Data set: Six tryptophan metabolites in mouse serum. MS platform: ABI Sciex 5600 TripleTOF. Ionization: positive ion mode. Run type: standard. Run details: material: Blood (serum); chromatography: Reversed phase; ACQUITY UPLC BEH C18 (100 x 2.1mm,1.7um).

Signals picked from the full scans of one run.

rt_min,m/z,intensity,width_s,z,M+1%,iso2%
4.19,83.9399,7.6e1,18,-,-,-
4.19,85.9404,4.4e1,13,-,-,-
4.23,257.1473,1.9e2,21,-,-,-
4.23,167.9172,1.4e2,16,-,-,-
4.23,125.9868,7.6e1,10,-,-,-
4.28,69.0136,6.1e1,34,-,-,-
4.32,145.9307,2.4e2,10,-,-,-
4.32,148.9324,1.7e2,18,-,-,-
4.32,154.9662,1.3e2,18,-,-,-
4.36,145.0488,7.6e2,8,-,-,-
4.36,185.1143,4.5e2,21,-,-,-
4.36,231.9932,3.4e2,13,-,-,-
4.36,109.9418,1.2e2,23,-,-,-
4.40,122.9636,4.6e2,218,-,-,-
4.40,145.9529,2.1e2,23,-,-,-
4.40,61.0059,1.8e2,13,-,-,-
4.40,62.8658,1.5e2,16,-,-,-
4.40,258.8894,9.1e1,16,-,-,-
4.40,88.0760,6.7e1,34,-,-,-
4.45,217.1049,3.9e2,16,-,-,-
4.45,132.0432,2.0e2,18,-,-,-
4.45,110.9602,1.4e2,16,-,-,-
4.49,167.9177,1.5e2,16,-,-,-
4.49,115.9625,1.3e2,26,-,-,-
4.49,137.9631,1.0e2,10,-,-,-
4.49,77.3426,7.6e1,10,-,-,-
4.53,131.1170,4.7e1,18,-,-,-
4.58,341.0942,1.1e2,13,-,-,-
4.58,181.0839,5.6e1,13,-,-,-
4.58,436.3406,5.4e1,13,-,-,-
4.62,209.9431,6.0e1,16,-,-,-
4.62,332.2802,3.3e1,10,-,-,-
4.66,55.0073,1.8e2,13,-,-,-
4.66,293.8538,8.6e1,18,-,-,-
4.66,363.0755,7.6e1,13,-,-,-
4.66,140.9920,6.5e1,49,-,-,-
4.71,319.1364,1.8e2,13,-,-,-
4.71,351.0987,8.3e1,31,-,-,-
4.71,294.8608,8.2e1,34,-,-,-
4.71,59.0488,6.0e1,23,-,-,-
